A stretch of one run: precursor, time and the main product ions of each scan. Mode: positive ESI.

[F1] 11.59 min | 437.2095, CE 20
437.205 100
83.048 61
202.059 57
265.254 56
262.175 53
343.037 52
263.158 48
355.192 48
261.173 45
135.115 44
337.158 43
262.144 42
339.284 42
124.997 41
338.274 41
136.047 39
149.059 39
155.008 39
378.196 39
389.936 35
334.210 34
421.232 34
267.191 31
324.232 25
185.234 22
76.872 10
137.886 10
344.736 10

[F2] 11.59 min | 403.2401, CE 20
403.242 100
272.124 25
171.081 20
172.979 20
253.160 16
288.901 15
266.090 13
60.079 10
207.010 5
57.079 4
199.047 4
239.773 4
246.959 4
252.216 4
313.182 4
328.405 4
382.412 4

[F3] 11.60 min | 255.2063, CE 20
54.041 100
156.094 79
53.938 63
67.053 63
159.018 57
95.084 56
119.085 52
197.057 45
152.974 40
189.155 24
115.876 12
131.124 12
215.868 12

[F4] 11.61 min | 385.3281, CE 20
124.998 100
128.059 81
189.017 79
171.080 66
208.031 65
130.048 63
331.168 63
191.110 61
146.102 56
69.069 52
105.068 52
267.132 50
322.180 45
367.224 44
55.052 42
184.071 40
146.069 35
266.086 29
129.906 27
129.065 15
143.064 15
169.970 15
193.009 15
216.788 15
302.002 15

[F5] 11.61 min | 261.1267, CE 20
261.127 100
71.085 36
119.085 29
142.982 28
146.107 24
141.956 20
169.013 17
78.872 5
143.900 5
173.986 5
216.807 5
221.825 5
246.207 5
247.253 5

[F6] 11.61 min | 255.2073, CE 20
45.033 100
121.061 93
255.206 53
81.072 52
48.977 12
120.041 12
206.802 12
208.810 12

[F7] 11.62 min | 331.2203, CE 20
331.220 100
67.056 55
229.116 54
147.975 47
153.089 47
215.104 46
60.044 36
267.191 36
268.140 35
120.077 32
79.050 30
101.990 9
224.834 9
230.213 9
233.992 9

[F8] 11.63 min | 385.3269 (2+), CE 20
184.070 100
106.071 87
182.105 77
41.038 71
124.997 64
67.053 60
122.024 48
286.182 48
148.032 44
222.965 35
351.188 33
208.974 32
166.120 31
349.214 25
223.340 24
269.188 24
57.072 23
223.092 20
134.025 13
41.130 12
42.956 12
43.844 12
53.794 12
58.002 12
105.091 12
183.402 12
225.945 12
265.532 12

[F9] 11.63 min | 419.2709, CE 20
419.273 100
204.994 24
217.029 22
304.211 21
335.161 20
281.085 20
67.053 19
237.101 19
57.070 18
149.021 18
303.216 14
226.094 12
243.131 11
199.028 9
91.896 4
117.049 4
231.881 4
381.356 4
400.894 4

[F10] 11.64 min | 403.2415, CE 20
403.240 100
69.068 42
163.024 37
151.015 34
249.085 32
281.957 32
177.110 29
226.128 15
110.844 8
174.936 8
189.052 8
201.117 8
242.010 8
292.207 8
349.233 8
358.296 8
373.739 8

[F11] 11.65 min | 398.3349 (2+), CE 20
57.069 100
69.069 80
45.033 67
184.070 60
147.113 54
71.084 51
121.063 46
81.070 43
93.070 43
113.022 40
43.053 38
203.176 38
60.046 34
91.051 31
207.137 31
41.038 30
144.818 29
86.066 29
167.085 28
177.164 28
191.111 28
55.053 26
56.058 26
83.011 25
105.069 25
124.995 25
193.986 25
222.019 23

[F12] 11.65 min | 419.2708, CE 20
419.273 100
67.053 59
123.043 44
55.052 43
320.192 34
217.029 32
359.973 32
298.820 28
359.178 26
244.135 25
403.238 25
188.140 23
61.038 19
107.995 7
215.799 7
253.060 7

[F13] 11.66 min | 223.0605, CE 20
207.029 100
45.015 47
190.999 35
75.025 29
133.010 19
41.038 19
109.300 18
209.006 16
176.981 14
189.020 14
208.029 14
194.952 11
45.483 3
66.602 3
132.644 3
133.205 3
145.189 3
161.565 3
162.830 3
170.389 3

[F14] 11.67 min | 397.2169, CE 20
41.038 100
69.069 85
43.053 60
135.113 44
203.174 42
57.070 41
165.088 39
40.959 35
55.054 35
119.082 35
45.032 34
81.069 33
121.097 28
44.058 26
107.082 25
79.052 25
61.037 23
85.026 22
271.154 22
184.072 20
123.116 18
105.067 18
187.106 18
311.022 17
133.505 17
159.076 17
159.119 17
78.741 16

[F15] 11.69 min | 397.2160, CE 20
43.053 100
43.017 94
61.041 86
57.069 79
107.085 73
69.069 70
125.000 70
89.058 66
184.069 65
40.960 62
57.086 59
83.048 59
105.067 59
81.069 58
227.125 58
71.085 53
93.067 51
41.039 48
45.033 47
113.024 46
179.908 44
230.124 44
264.281 43
83.084 39
147.116 39
378.944 39
203.173 38
121.061 37

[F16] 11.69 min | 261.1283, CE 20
261.126 100
73.029 70
159.979 56
123.908 44
155.984 29
79.945 14
250.984 14

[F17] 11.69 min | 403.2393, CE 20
403.240 100
343.136 41
386.205 37
43.023 31
204.180 31
210.145 27
225.948 7
237.282 7
251.099 7
263.834 7
313.917 7
339.115 7
358.916 7
380.282 7
381.374 7
392.311 7

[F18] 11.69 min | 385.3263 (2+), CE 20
43.053 100
387.196 79
284.966 62
296.153 60
95.085 59
387.175 56
115.053 49
180.096 45
184.070 45
251.176 44
264.271 42
180.048 41
123.042 40
182.097 37
289.176 36
281.158 35
304.192 35
201.161 33
149.096 29
239.177 29
67.053 14
40.687 12
48.892 12
49.725 12
67.797 12
68.670 12
70.556 12
73.676 12

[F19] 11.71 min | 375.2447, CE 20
375.246 100
248.156 16
272.124 13
147.115 12
215.102 12
184.072 8
78.101 3
124.079 3
149.155 3
237.036 3
338.013 3

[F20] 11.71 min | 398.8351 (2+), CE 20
45.033 100
184.068 87
264.264 42
239.199 39
265.272 38
70.073 32
158.100 31
71.084 27
41.038 25
61.039 25
263.254 25
121.064 25
208.142 25
203.174 24
163.012 24
57.077 22
153.063 22
272.149 22
320.191 22
379.222 22
144.091 20
278.279 20
363.123 19
397.177 19
291.249 18
383.179 18
124.111 17
262.259 17

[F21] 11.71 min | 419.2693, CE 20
419.270 100
217.031 65
312.293 31
203.177 27
172.088 27
202.057 24
122.971 21
121.063 21
344.127 20
219.844 20
204.198 18
358.144 18
341.124 18
270.097 16
199.019 14
239.989 13
175.149 12
57.067 12
95.870 5
215.008 5
219.952 5
280.952 5
302.360 5
308.130 5
354.351 5

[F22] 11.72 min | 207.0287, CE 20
190.996 100
44.978 74
59.034 50
55.934 44
160.950 44
148.952 41
46.994 38
162.969 36
119.032 35
52.025 33
115.002 27
165.050 19
121.959 17
45.014 12
88.875 9
102.988 9
103.077 9
113.128 9
154.926 9

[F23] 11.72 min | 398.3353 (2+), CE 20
45.033 100
57.070 54
184.070 53
41.038 46
43.054 42
81.069 36
121.063 35
160.120 32
318.167 29
46.036 29
43.027 25
264.265 25
291.221 21
43.018 20
93.067 20
120.087 19
162.945 19
61.039 18
381.018 18
287.068 18
69.069 17
71.084 17
119.083 17
133.084 17
159.002 17
65.291 16
145.098 16
57.032 15

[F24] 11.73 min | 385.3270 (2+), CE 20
264.267 100
236.145 83
43.017 71
281.253 57
236.232 46
159.077 43
186.074 43
187.131 43
228.178 43
269.186 35
260.904 33
41.477 13
43.491 13
44.387 13
73.102 13
91.330 13
99.123 13
104.798 13
110.915 13
112.687 13
115.823 13
142.621 13
167.110 13
203.058 13
209.920 13
278.534 13
310.812 13
317.313 13

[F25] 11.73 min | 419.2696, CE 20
419.272 100
207.028 33
267.268 32
155.032 31
77.037 30
293.131 29
283.252 23
174.018 22
388.333 18
240.928 17
184.069 16
266.251 13
239.049 11
129.173 6
162.846 6
196.800 6
202.128 6
215.998 6
352.079 6
358.133 6

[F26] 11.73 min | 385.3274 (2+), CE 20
264.266 100
184.071 83
41.040 68
60.044 51
228.179 50
221.128 46
349.224 45
369.379 43
387.246 43
210.088 39
103.050 39
327.153 35
57.070 34
124.997 31
308.160 30
119.088 25
265.050 25
366.239 25
198.051 24
609.137 23
45.032 21
223.168 19
286.184 14
186.136 9
48.331 8
70.643 8
108.194 8
124.111 8

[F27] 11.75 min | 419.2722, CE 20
419.272 100
155.008 25
107.084 24
55.053 21
334.167 21
243.131 21
365.302 18
342.301 17
270.250 16
319.191 16
245.150 15
243.167 14
217.031 12
337.866 8
93.876 4
103.976 4
146.895 4
149.036 4
285.151 4
298.256 4
304.702 4
342.935 4
356.692 4
403.346 4

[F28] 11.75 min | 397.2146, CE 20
57.070 100
41.038 89
203.176 69
69.068 64
105.067 50
40.025 47
271.155 41
43.055 37
177.161 36
95.009 35
184.073 32
71.085 31
53.037 30
121.064 29
81.067 28
67.054 27
95.047 27
121.098 27
97.060 25
347.151 25
84.081 24
61.085 23
45.032 22
161.140 22
295.190 22
180.134 21
237.218 21
151.122 20

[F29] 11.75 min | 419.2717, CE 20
419.273 100
113.021 55
217.023 53
71.083 43
200.021 41
149.128 41
69.070 38
335.158 27
161.130 26
270.159 22
270.190 22
341.249 21
252.081 11
74.033 7
75.019 7
92.935 7
93.859 7
104.991 7
208.029 7
349.827 7
352.814 7
384.709 7
401.208 7
408.974 7

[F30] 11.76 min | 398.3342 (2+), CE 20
264.265 100
45.034 89
70.072 88
57.068 83
184.070 83
165.087 77
71.085 73
41.038 65
55.054 64
69.069 55
478.321 53
133.097 50
187.146 50
57.035 49
110.104 45
60.080 45
97.025 45
109.100 42
61.038 41
265.267 41
203.175 38
286.190 37
121.064 35
149.126 35
95.084 33
209.118 32
324.150 32
380.295 32

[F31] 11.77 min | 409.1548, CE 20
409.153 100
57.069 86
190.005 84
67.053 65
185.078 55
121.101 51
165.091 51
319.241 50
190.994 49
265.271 49
165.066 47
198.013 46
264.262 36
246.109 32
184.071 27
193.997 25
313.272 25
50.941 10
114.984 10
142.040 10
163.859 10
176.040 10
257.273 10
284.181 10
334.848 10
336.815 10

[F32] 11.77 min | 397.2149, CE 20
69.068 100
45.033 85
57.070 69
41.038 63
264.263 54
184.070 46
203.175 38
119.085 35
93.067 34
43.057 34
91.051 30
182.145 30
71.084 27
147.115 27
149.128 27
95.084 26
60.082 25
73.027 25
222.132 25
378.183 24
204.178 24
139.072 22
123.117 21
201.162 20
121.099 19
291.232 17
139.112 17
194.089 16

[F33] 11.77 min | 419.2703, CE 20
419.270 100
86.095 17
199.017 16
132.152 15
133.098 11
401.102 11
358.127 8
319.191 7
91.052 6
90.097 3
123.021 3
130.032 3
291.863 3
320.253 3
357.036 3
413.005 3

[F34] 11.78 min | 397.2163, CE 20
45.033 100
133.100 62
105.067 59
43.053 45
69.070 43
67.053 38
123.114 38
184.071 35
264.260 35
86.095 33
71.084 33
107.084 31
41.038 30
81.069 30
203.176 28
319.190 26
271.149 24
147.114 24
61.038 23
155.083 23
221.191 22
109.098 22
135.116 22
119.085 21
83.071 21
95.093 21
177.161 20
82.073 20

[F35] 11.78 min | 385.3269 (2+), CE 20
251.174 100
54.992 99
43.054 78
131.000 63
53.038 59
265.093 56
184.068 55
55.054 53
304.090 53
340.350 51
269.181 49
264.266 41
341.355 38
252.139 18
43.486 12
49.184 12
64.485 12
76.696 12
92.605 12
194.808 12
200.580 12
206.879 12
220.325 12
245.393 12
261.684 12
265.983 12
281.799 12
381.945 12

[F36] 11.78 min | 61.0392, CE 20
43.784 100
55.560 100

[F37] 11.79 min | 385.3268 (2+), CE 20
184.071 100
124.997 62
161.122 44
57.069 42
219.027 38
43.018 37
245.147 37
119.083 35
165.086 30
207.112 29
341.214 28
106.062 26
79.055 23
45.033 8
72.202 7
78.104 7
89.608 7
105.646 7
110.439 7
115.534 7
116.631 7
128.784 7
135.636 7
149.140 7
164.971 7
172.521 7
270.777 7
276.350 7

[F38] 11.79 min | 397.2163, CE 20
81.068 100
69.068 69
41.039 63
45.034 45
147.114 44
125.001 43
221.185 42
83.049 41
175.146 41
43.018 37
249.187 33
119.089 32
105.042 31
184.072 30
111.079 28
131.086 23
165.089 23
86.095 21
71.089 19
123.114 19
159.028 19
55.054 17
121.061 17
148.117 14
178.111 14
163.144 14
172.920 12
271.150 11

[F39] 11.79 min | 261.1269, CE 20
261.126 100
136.929 40
165.054 36
130.978 21
41.536 7
44.714 7
64.495 7
74.295 7
113.633 7
147.918 7
173.257 7
173.896 7
177.922 7
182.993 7
191.546 7
212.086 7
227.398 7
258.045 7

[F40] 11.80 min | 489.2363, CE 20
489.242 100
159.007 61
61.038 54
197.152 44
199.145 42
256.052 42
56.050 41
311.294 38
386.225 37
313.101 35
478.357 28
199.019 14
79.048 8
160.162 8
233.838 8
243.899 8
294.878 8
334.811 8
397.063 8
408.412 8
486.674 8

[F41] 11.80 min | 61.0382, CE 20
60.776 100

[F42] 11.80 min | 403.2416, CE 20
403.243 100
184.070 72
53.038 62
335.020 51
294.085 38
96.941 11
120.862 11
174.116 11
229.999 11
249.925 11
330.774 11
380.368 11
384.394 11

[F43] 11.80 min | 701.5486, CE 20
184.072 100
592.333 89
419.208 29
308.292 27
511.223 24
335.211 19
562.551 19
373.217 18
603.528 16
169.133 16
516.975 15
701.547 13
306.050 13
453.287 11
378.171 8
54.904 5
73.946 5
167.175 5
209.760 5
214.223 5
236.803 5
245.733 5
271.745 5
332.909 5
458.900 5
484.520 5
500.678 5
543.593 5

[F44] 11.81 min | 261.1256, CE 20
68.057 100
72.937 88
261.127 88
43.020 84
41.044 80
107.044 78
59.892 18
162.009 18
167.956 18
203.202 18
234.868 18

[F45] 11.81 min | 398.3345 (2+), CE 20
57.068 100
184.072 67
319.188 50
124.997 49
45.033 41
122.067 40
185.072 39
318.165 34
71.098 31
163.012 31
71.084 28
43.054 27
142.933 27
200.105 27
264.265 27
41.039 25
162.944 25
147.114 23
271.151 23
55.053 22
134.624 20
165.036 20
478.329 20
479.324 20
190.027 20
203.175 19
253.070 16
53.942 15

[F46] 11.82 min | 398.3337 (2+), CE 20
45.034 100
71.086 85
57.069 83
271.147 79
184.069 76
121.063 74
70.073 56
72.013 53
125.002 50
175.146 50
264.263 46
41.050 45
41.039 41
321.205 41
69.070 40
195.921 40
128.143 40
337.237 39
81.067 37
67.054 36
202.076 36
122.105 34
178.127 33
51.022 31
56.965 31
131.035 31
122.064 30
203.179 30

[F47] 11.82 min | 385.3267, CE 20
184.069 100
67.057 65
125.020 54
45.031 50
369.238 49
129.031 42
208.025 39
185.076 38
260.135 36
286.179 35
213.159 32
258.080 32
185.130 31
264.266 31
212.946 27
105.068 25
246.999 25
249.009 24
227.053 20
296.240 9
81.028 8
143.859 8
241.177 8
273.759 8
273.957 8
274.243 8
334.287 8
365.208 8

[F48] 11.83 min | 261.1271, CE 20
261.128 100
57.068 79
157.105 66
177.160 63
161.096 59
220.972 58
140.997 47
155.014 12
157.121 12
221.952 12
250.780 12

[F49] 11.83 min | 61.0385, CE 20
44.012 100
47.149 23
50.263 23
51.897 23

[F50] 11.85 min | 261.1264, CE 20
261.127 100
97.064 60
159.967 60
130.066 47
126.950 15
174.986 15
184.918 15
223.246 15

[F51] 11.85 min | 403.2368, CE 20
403.238 100
61.038 44
148.117 35
264.271 31
247.073 28
315.204 27
43.026 23
130.046 22
136.047 22
270.118 22
98.984 14
322.067 8
213.770 6
229.070 6
349.427 6
369.830 6

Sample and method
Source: Homo sapiens
Mass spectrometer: Bruker TIMS tof MS
Material: urine
Extract: FASP filtrate
Run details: factor: Metabolite peak Area; chromatography: Reversed phase; Bruker Intensity Solo 1.8 C18-2 (2.1 × 100 mm 1.8 μm 90 Å)
Study: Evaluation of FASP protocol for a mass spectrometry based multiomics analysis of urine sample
